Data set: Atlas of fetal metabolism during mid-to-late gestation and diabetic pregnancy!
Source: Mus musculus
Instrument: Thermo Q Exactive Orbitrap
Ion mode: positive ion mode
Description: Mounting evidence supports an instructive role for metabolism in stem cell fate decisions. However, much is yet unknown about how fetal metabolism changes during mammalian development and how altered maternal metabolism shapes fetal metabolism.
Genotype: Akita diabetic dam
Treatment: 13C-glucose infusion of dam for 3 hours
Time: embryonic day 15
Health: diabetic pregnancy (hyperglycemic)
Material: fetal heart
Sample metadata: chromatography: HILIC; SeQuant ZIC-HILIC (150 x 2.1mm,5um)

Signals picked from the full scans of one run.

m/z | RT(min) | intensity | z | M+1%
212.0738 | 14.70 | 1.1e4 | - | -
202.0687 | 14.70 | 1.1e4 | - | -
156.9907 | 14.70 | 6.4e3 | - | -
444.8027 | 14.70 | 6.1e3 | - | -
496.8391 | 14.70 | 6.1e3 | - | -
375.9253 | 14.70 | 5.6e3 | - | -
400.8854 | 14.70 | 5.1e3 | - | -
124.0041 | 14.70 | 3.7e3 | - | -
434.8920 | 14.76 | 2.5e4 | - | -
439.8483 | 14.76 | 9.2e3 | - | -
300.9227 | 14.76 | 8.5e3 | - | -
311.9449 | 14.76 | 5.8e3 | - | -
180.1474 | 14.76 | 4.7e3 | - | -
171.1727 | 14.76 | 3.5e3 | - | -
355.9449 | 14.76 | 3.3e3 | - | -
197.0171 | 14.81 | 4.3e4 | - | -
239.9642 | 14.81 | 9.6e3 | - | -
173.0171 | 14.81 | 9.4e3 | - | -
452.8810 | 14.81 | 6.8e3 | - | -
256.9835 | 14.81 | 6.3e3 | - | -
294.0253 | 14.81 | 5.4e3 | - | -
220.1777 | 14.81 | 4.9e3 | - | -
223.9801 | 14.81 | 4.7e3 | - | -
257.0623 | 14.81 | 3.7e3 | - | -
96.9579 | 14.88 | 2.6e4 | - | -
274.9439 | 14.88 | 1.4e4 | - | -
126.0528 | 14.88 | 1.1e4 | - | -
142.9388 | 14.88 | 5.8e3 | - | -
136.9464 | 14.88 | 4.2e3 | - | -
273.9600 | 14.94 | 3.8e4 | - | -
116.0822 | 14.94 | 3.6e4 | - | -
219.9713 | 14.94 | 4.4e3 | - | -
100.0399 | 14.94 | 4.0e3 | - | -
374.9033 | 14.99 | 1.8e4 | - | -
212.0530 | 14.99 | 1.1e4 | - | -
222.9211 | 14.99 | 8.4e3 | - | -
199.9964 | 14.99 | 6.5e3 | - | -
123.0074 | 14.99 | 4.3e3 | - | -
418.8931 | 15.05 | 1.6e4 | 1 | 27
120.0239 | 15.05 | 9.7e3 | - | -
